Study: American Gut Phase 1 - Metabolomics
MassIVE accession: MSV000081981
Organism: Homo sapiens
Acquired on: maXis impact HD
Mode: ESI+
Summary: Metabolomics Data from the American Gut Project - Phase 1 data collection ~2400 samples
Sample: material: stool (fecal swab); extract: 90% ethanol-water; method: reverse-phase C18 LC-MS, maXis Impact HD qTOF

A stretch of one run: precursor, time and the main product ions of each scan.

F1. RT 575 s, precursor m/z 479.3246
98.9839 100 / 124.9364 5 / 256.2598 6 / 267.1702 12 / 311.1338 7 / 314.2454 3 / 435.3512 12 / 436.3589 12 / 464.4695 4 / 477.2900 4 / 479.3227 61

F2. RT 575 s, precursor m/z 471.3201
98.9840 81 / 182.1483 100 / 187.0360 100 / 254.1395 55 / 366.7748 94 / 370.1225 71 / 379.7267 68 / 387.1965 71 / 428.9820 55 / 468.2797 65 / 468.3868 77 / 469.3711 94

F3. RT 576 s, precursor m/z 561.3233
124.0884 43 / 125.0687 6 / 168.1111 7 / 225.0746 8 / 233.1804 9 / 267.1728 8 / 275.1345 13 / 282.2864 31 / 283.1499 5 / 299.3144 5 / 310.3094 9 / 313.2029 5 / 327.3383 10 / 329.1492 7 / 397.3291 5 / 435.2254 6 / 435.2990 6 / 457.2820 10 / 473.2703 6 / 513.3445 6 / 515.3112 17 / 517.3207 5 / 558.4408 7 / 558.6671 7 / 559.1350 8 / 559.2819 7 / 559.3813 100 / 559.6613 8

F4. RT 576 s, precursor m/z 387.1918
89.0612 35 / 106.0516 42 / 109.0622 39 / 148.0949 35 / 216.9314 38 / 265.2468 32 / 338.3123 30 / 341.1967 34 / 370.3411 29 / 385.2137 27 / 385.2582 100

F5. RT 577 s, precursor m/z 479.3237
87.0412 5 / 98.9837 100 / 100.8843 4 / 100.9896 4 / 116.9947 5 / 124.9410 6 / 133.0853 4 / 140.0105 5 / 176.0168 10 / 178.1147 5 / 178.9986 3 / 228.2073 4 / 228.2392 4 / 256.2753 3 / 267.1197 5 / 267.1715 24 / 270.1241 5 / 311.1312 5 / 311.1944 4 / 311.3218 4 / 312.1274 5 / 361.9470 4 / 435.3582 10 / 437.3513 4 / 465.3744 4 / 476.2163 7 / 477.4096 4 / 479.3246 92

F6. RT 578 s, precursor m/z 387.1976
270.1727 14 / 341.1965 15 / 371.2307 10 / 385.2157 6 / 385.2541 34 / 387.1986 100

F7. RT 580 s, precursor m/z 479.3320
98.9846 100 / 113.1272 4 / 116.9932 5 / 175.1168 3 / 177.0783 4 / 200.1985 3 / 227.1949 4 / 267.1682 23 / 284.2981 4 / 311.1143 7 / 311.1377 4 / 312.1397 5 / 435.3594 16 / 436.3671 8 / 436.4608 4 / 460.3993 3 / 476.3098 4

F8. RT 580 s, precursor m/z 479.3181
80.9733 5 / 87.0452 6 / 89.0620 6 / 98.9849 100 / 116.9953 5 / 124.9394 6 / 130.1245 5 / 133.0882 10 / 239.1493 4 / 256.2628 5 / 265.1692 7 / 267.1683 14 / 268.1795 5 / 273.2413 8 / 284.2997 12 / 285.1773 3 / 311.1320 4 / 312.3015 5 / 435.1842 5 / 435.3656 15 / 436.3669 4 / 436.9138 4 / 437.3617 3 / 459.4191 4 / 461.2781 5 / 476.2967 6 / 477.4793 6

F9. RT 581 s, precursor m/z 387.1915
107.0863 16 / 217.7830 26 / 227.1255 13 / 313.3356 18 / 339.3452 26 / 341.1945 39 / 342.2084 17 / 350.0814 16 / 367.2322 19 / 370.1791 27 / 381.3586 16 / 385.2527 100

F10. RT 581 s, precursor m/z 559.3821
80.9512 10 / 81.0296 5 / 87.0443 33 / 99.0814 6 / 124.0869 62 / 125.0812 9 / 133.0828 13 / 146.1003 6 / 177.1163 6 / 253.1436 5 / 276.0492 5 / 279.2301 8 / 353.2770 4 / 357.6647 6 / 399.2646 10 / 453.2991 5 / 457.2810 4 / 469.3091 17 / 503.3408 7 / 515.3129 8 / 516.3599 5 / 529.3899 7 / 539.2638 8 / 555.5219 9 / 556.3475 7 / 556.3847 5 / 557.3941 18 / 559.3803 100

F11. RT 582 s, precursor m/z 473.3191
85.0983 6 / 98.9838 36 / 116.9969 5 / 128.1526 7 / 137.0010 5 / 139.0718 3 / 177.1184 6 / 266.2190 5 / 267.1528 5 / 364.1607 4 / 415.2554 4 / 430.2938 4 / 431.3352 5 / 435.3689 13 / 451.0635 4 / 470.3453 7 / 471.3313 100

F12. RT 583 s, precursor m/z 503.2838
168.0721 6 / 351.2517 5 / 381.1914 5 / 437.1989 6 / 447.3023 4 / 457.2793 10 / 458.2904 4 / 500.2722 4 / 501.2425 6 / 501.3564 6 / 501.4467 4 / 501.5229 6 / 503.2814 100

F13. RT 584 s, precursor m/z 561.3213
98.9827 6 / 115.0539 5 / 124.0884 27 / 130.0605 6 / 133.0872 6 / 175.0903 6 / 208.9081 6 / 267.1688 5 / 282.2818 5 / 283.2828 7 / 308.2866 5 / 313.2761 5 / 327.3306 8 / 365.2840 6 / 395.1401 7 / 395.3821 5 / 435.2563 5 / 481.4032 10 / 499.2071 5 / 503.2905 10 / 504.3128 11 / 515.3183 19 / 515.9843 5 / 558.4235 5 / 558.5072 6 / 559.3876 76 / 559.5178 9 / 561.3242 100

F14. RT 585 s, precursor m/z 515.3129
256.2635 53 / 345.1597 63 / 435.3543 47 / 459.2481 49 / 469.3145 49 / 470.3097 40 / 479.1764 47 / 495.3958 47 / 512.5135 100 / 513.3200 79 / 513.4179 40 / 513.4615 47 / 513.5116 84

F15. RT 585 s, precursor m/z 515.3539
102.0900 5 / 124.9377 4 / 180.9918 3 / 216.0974 4 / 218.9343 4 / 284.2674 5 / 320.1426 3 / 469.3232 3 / 512.3942 8 / 512.4903 8 / 513.3296 3 / 513.3823 3 / 513.4955 7 / 515.3552 100

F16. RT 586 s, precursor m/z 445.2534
105.0715 38 / 133.0859 32 / 167.0679 31 / 177.1134 47 / 201.8370 47 / 219.1043 26 / 295.1874 32 / 297.0952 44 / 353.2090 28 / 387.1858 24 / 399.2418 97 / 428.2924 24 / 443.3071 100

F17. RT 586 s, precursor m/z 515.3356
84.0407 51 / 137.0567 43 / 203.1219 64 / 215.1685 57 / 222.1242 47 / 228.1468 68 / 233.1711 49 / 257.2671 53 / 265.0684 47 / 277.2216 68 / 328.3405 57 / 372.2532 83 / 374.2991 38 / 379.3128 51 / 469.3082 47 / 507.7316 47 / 510.7512 34 / 512.5005 100 / 513.3436 34 / 513.5045 34

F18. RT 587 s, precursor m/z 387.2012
133.0609 6 / 203.7779 8 / 283.1443 4 / 341.1958 9 / 371.2220 5 / 385.2540 26 / 387.1981 100

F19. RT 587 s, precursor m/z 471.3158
135.9250 75 / 171.0904 75 / 227.1962 72 / 243.0806 64 / 425.2827 53 / 427.2667 47 / 433.3007 53 / 440.1223 92 / 462.2777 83 / 468.4398 100 / 469.3478 100

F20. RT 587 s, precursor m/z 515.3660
122.9877 25 / 171.1359 33 / 215.1430 40 / 246.1948 52 / 344.9293 51 / 349.3138 41 / 360.7098 41 / 411.2768 56 / 427.2667 25 / 439.9707 40 / 470.3572 35 / 471.3333 38 / 478.0375 33 / 479.3329 32 / 490.3493 25 / 512.5022 100 / 513.3632 44 / 513.4163 68 / 513.5056 81

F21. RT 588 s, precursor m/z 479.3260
98.9841 100 / 100.9893 8 / 116.9997 10 / 124.9390 13 / 203.1077 6 / 210.1129 7 / 267.1704 27 / 311.1364 33 / 411.0422 9 / 436.3057 9 / 440.9921 9 / 461.3004 6 / 463.3537 6 / 477.2754 6 / 479.3247 96

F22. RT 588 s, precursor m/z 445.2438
125.1312 5 / 166.0591 4 / 249.1941 8 / 299.1523 5 / 302.1418 8 / 359.1700 5 / 373.9551 3 / 399.2384 18 / 400.2308 4 / 425.0144 4 / 425.1443 5 / 443.0126 4 / 443.2964 5 / 443.3368 9 / 443.4066 3 / 445.2419 100

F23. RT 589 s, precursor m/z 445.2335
89.0600 6 / 117.0961 7 / 274.1833 5 / 342.1925 8 / 399.2357 13 / 401.2164 4 / 430.0920 6 / 443.2061 5 / 443.2902 9 / 443.3358 17 / 445.2392 100

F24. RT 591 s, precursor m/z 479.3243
90.9766 4 / 98.9839 30 / 115.1140 5 / 116.9925 4 / 124.9418 4 / 138.0196 5 / 167.0725 4 / 170.1552 4 / 172.0137 4 / 226.2123 3 / 242.2885 5 / 267.1726 8 / 268.1705 4 / 321.2382 3 / 329.1471 4 / 396.9757 4 / 421.2417 3 / 477.2827 5 / 479.3240 100

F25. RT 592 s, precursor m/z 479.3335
87.0403 10 / 98.9850 28 / 116.9943 4 / 119.0010 5 / 123.1169 8 / 124.9366 6 / 221.1436 9 / 267.1695 11 / 311.1368 15 / 311.2989 7 / 312.1222 7 / 340.9592 4 / 435.3788 7 / 463.5107 4 / 476.3131 4 / 479.3264 100

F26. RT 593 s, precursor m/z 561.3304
87.0437 5 / 98.9797 5 / 99.0798 5 / 124.0839 20 / 125.0901 5 / 184.0743 4 / 225.2528 5 / 282.2831 15 / 309.1967 5 / 310.3078 6 / 329.2022 6 / 353.2339 7 / 413.2379 5 / 418.9731 4 / 421.3456 4 / 457.3367 3 / 479.3207 3 / 515.3173 29 / 516.3131 8 / 516.3638 5 / 519.2613 5 / 519.5350 4 / 558.3481 4 / 558.3961 13 / 558.5699 4 / 559.3826 65 / 559.5138 21 / 561.3254 100

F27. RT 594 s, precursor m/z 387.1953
80.9448 5 / 133.0868 10 / 177.1185 6 / 320.1062 6 / 340.9586 5 / 341.1916 13 / 371.2231 9 / 372.2283 7 / 383.3740 5 / 385.1852 4 / 385.2522 26 / 387.1992 100

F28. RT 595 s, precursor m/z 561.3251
90.9771 4 / 124.0864 19 / 187.1071 6 / 244.8820 4 / 267.1761 4 / 277.1825 5 / 281.2966 5 / 282.2779 15 / 309.3118 5 / 310.2998 4 / 357.1775 6 / 389.0846 6 / 393.2023 5 / 419.2404 4 / 457.2703 4 / 469.3357 5 / 474.9836 6 / 479.2508 5 / 479.3297 4 / 513.3290 4 / 515.3292 8 / 515.3879 6 / 546.5247 4 / 559.0364 5 / 559.3303 11 / 559.3857 88 / 559.5179 18 / 561.3308 100

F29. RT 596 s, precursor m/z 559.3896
87.0465 17 / 124.0863 19 / 278.1107 8 / 297.1196 7 / 402.2086 4 / 457.2766 4 / 457.3437 5 / 483.3705 5 / 513.3391 6 / 514.8435 6 / 515.2886 8 / 515.3324 10 / 518.7009 8 / 519.1954 5 / 527.3834 5 / 556.4129 10 / 556.5361 6 / 557.3629 9 / 559.3832 100

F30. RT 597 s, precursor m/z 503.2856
145.1000 7 / 166.0918 7 / 244.0704 7 / 311.2958 7 / 326.2643 8 / 343.1071 6 / 346.2014 7 / 358.1930 6 / 425.2824 8 / 457.2755 25 / 478.5453 5 / 501.3710 12 / 503.2863 100

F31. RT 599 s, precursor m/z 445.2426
184.8921 4 / 341.1882 5 / 397.2863 4 / 399.2404 18 / 400.2371 7 / 400.9789 4 / 422.9687 4 / 426.3011 5 / 443.0522 5 / 443.2939 13 / 443.3354 23 / 445.2385 100

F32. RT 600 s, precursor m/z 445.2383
113.0635 6 / 217.0836 6 / 342.2032 9 / 399.2382 13 / 400.2347 17 / 439.9607 7 / 443.2964 36 / 443.3322 23 / 443.4160 9 / 445.2405 100

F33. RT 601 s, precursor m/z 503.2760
89.0482 45 / 134.9415 25 / 290.1741 59 / 297.2105 36 / 427.2058 23 / 437.1862 33 / 437.2335 28 / 457.2646 100 / 458.2050 23 / 464.9886 29 / 500.3804 29 / 501.3061 29 / 501.3722 80

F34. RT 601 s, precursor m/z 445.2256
99.0804 25 / 341.1911 35 / 353.2273 31 / 354.3286 74 / 359.0204 29 / 367.2947 53 / 399.2301 78 / 401.2385 74 / 443.2835 100 / 443.3312 35

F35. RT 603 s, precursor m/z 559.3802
117.0895 5 / 124.0777 5 / 203.1086 4 / 203.1364 9 / 222.1417 5 / 267.9893 5 / 341.2127 4 / 488.3755 6 / 499.4323 4 / 515.3186 4 / 516.3304 5 / 532.9777 7 / 540.3260 5 / 556.3400 4 / 557.3773 5 / 559.3826 100

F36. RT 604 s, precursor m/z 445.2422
158.9679 6 / 161.0115 8 / 189.1602 5 / 206.9003 5 / 285.0697 4 / 379.0313 5 / 394.9859 3 / 399.2379 18 / 443.2864 16 / 443.3335 7 / 445.2445 100

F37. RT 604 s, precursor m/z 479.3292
85.1006 4 / 90.9750 8 / 98.9831 8 / 106.9647 6 / 124.9367 11 / 142.9428 6 / 194.1025 6 / 209.1614 4 / 296.2502 5 / 297.0820 4 / 311.1378 17 / 435.3539 5 / 436.4097 5 / 461.2827 5 / 477.4641 4 / 479.3225 100

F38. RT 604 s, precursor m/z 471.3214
171.1375 67 / 213.0662 70 / 283.1709 94 / 371.1837 58 / 374.7001 58 / 409.2231 67 / 436.1676 55 / 468.4688 100 / 468.5592 55 / 469.2529 64 / 469.3494 48

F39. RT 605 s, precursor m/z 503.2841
78.9807 5 / 177.0787 5 / 241.1030 5 / 357.1805 3 / 437.2367 5 / 457.2820 6 / 458.2745 8 / 485.0047 4 / 500.5157 4 / 501.3379 11 / 501.4031 10 / 503.2828 100

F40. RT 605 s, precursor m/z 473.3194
98.9855 9 / 118.0936 14 / 249.1579 7 / 267.1498 4 / 305.2917 5 / 353.1611 5 / 376.9660 7 / 425.2968 8 / 426.2941 6 / 435.3590 7 / 447.2610 8 / 471.2114 4 / 471.2724 8 / 471.3319 100 / 471.7389 10

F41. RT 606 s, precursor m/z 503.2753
227.0887 7 / 323.2003 8 / 339.3063 7 / 341.1451 5 / 353.2261 6 / 367.2530 8 / 399.2304 6 / 457.2821 15 / 458.2916 9 / 478.2773 6 / 501.3318 20 / 501.3794 17 / 503.2807 100

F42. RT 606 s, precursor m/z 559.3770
87.0449 35 / 115.1139 7 / 124.0834 5 / 144.0664 6 / 183.0598 6 / 243.0709 7 / 268.9950 7 / 282.2769 5 / 343.2188 4 / 355.0757 5 / 383.8907 8 / 406.2222 5 / 414.3880 7 / 457.2765 6 / 497.2962 6 / 513.3659 5 / 515.3165 12 / 516.3337 10 / 556.4309 10 / 556.5070 5 / 556.5393 6 / 556.8901 8 / 557.0106 8 / 557.3289 5 / 557.3718 10 / 559.3845 100

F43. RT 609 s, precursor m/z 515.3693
85.0988 100 / 152.0844 64 / 210.1837 57 / 223.8740 80 / 283.2610 64 / 411.2752 45 / 469.2047 84 / 469.3049 36 / 469.3495 39 / 475.0068 41 / 481.2779 36 / 512.3733 89 / 512.4841 82 / 513.3303 43 / 513.3922 61 / 513.4637 48

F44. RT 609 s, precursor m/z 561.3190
124.0880 9 / 145.0799 4 / 185.1178 3 / 204.9842 5 / 253.8950 5 / 272.9746 7 / 310.3145 6 / 415.2322 3 / 473.2890 4 / 559.3824 100 / 559.5168 17

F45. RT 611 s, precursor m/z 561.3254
152.0193 5 / 222.9728 4 / 246.1435 4 / 282.2769 10 / 283.2788 8 / 401.2055 4 / 422.9991 4 / 469.3191 7 / 479.3232 4 / 480.9954 4 / 491.0934 4 / 515.3280 11 / 516.3212 7 / 518.9819 4 / 547.3127 3 / 556.6613 4 / 558.3741 10 / 558.4709 6 / 558.5757 4 / 559.0332 5 / 559.2390 4 / 559.3831 62 / 559.5164 36 / 561.3239 100

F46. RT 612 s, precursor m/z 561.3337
87.0421 9 / 124.0848 5 / 125.0943 8 / 139.0699 8 / 139.9548 14 / 162.0122 5 / 183.0625 6 / 183.1505 7 / 185.0954 4 / 282.2851 8 / 310.3045 5 / 388.3461 5 / 399.0910 10 / 411.2684 8 / 461.1715 5 / 469.3081 11 / 503.2822 5 / 513.3671 5 / 515.3239 11 / 523.7108 5 / 556.2366 6 / 558.1367 5 / 559.3207 13 / 559.3791 100 / 559.4701 7 / 559.5170 27

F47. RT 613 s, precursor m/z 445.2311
176.9953 19 / 183.0725 21 / 223.0869 15 / 243.9151 15 / 284.1515 18 / 284.8070 17 / 399.2340 64 / 401.2439 24 / 442.3384 15 / 443.3001 100 / 443.3368 40

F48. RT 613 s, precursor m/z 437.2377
98.9834 100 / 100.9862 3 / 116.9949 6 / 203.1222 3 / 242.2845 4 / 267.1746 8 / 296.9731 4 / 437.2381 33

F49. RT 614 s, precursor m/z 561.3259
90.9793 4 / 98.9870 4 / 146.1078 3 / 203.1232 4 / 311.3061 5 / 316.1126 4 / 399.3359 4 / 458.2896 3 / 497.0143 3 / 515.3260 9 / 519.2607 6 / 551.3661 4 / 558.3309 6 / 558.4329 3 / 558.9358 3 / 559.3828 100 / 559.5215 23 / 561.3256 90

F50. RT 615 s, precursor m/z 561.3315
139.0734 5 / 194.1206 5 / 221.0735 6 / 225.1032 3 / 227.0890 3 / 282.2798 3 / 299.3018 10 / 310.3158 6 / 367.0620 5 / 390.9595 5 / 397.0180 4 / 457.2694 3 / 479.3244 3 / 515.3273 4 / 535.2753 4 / 558.3585 7 / 558.8174 4 / 559.3890 78 / 559.5159 26 / 561.3270 100

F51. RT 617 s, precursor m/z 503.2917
151.0755 36 / 227.0874 33 / 277.0608 47 / 320.1700 39 / 416.2399 29 / 457.2686 77 / 500.3684 52 / 501.3515 100
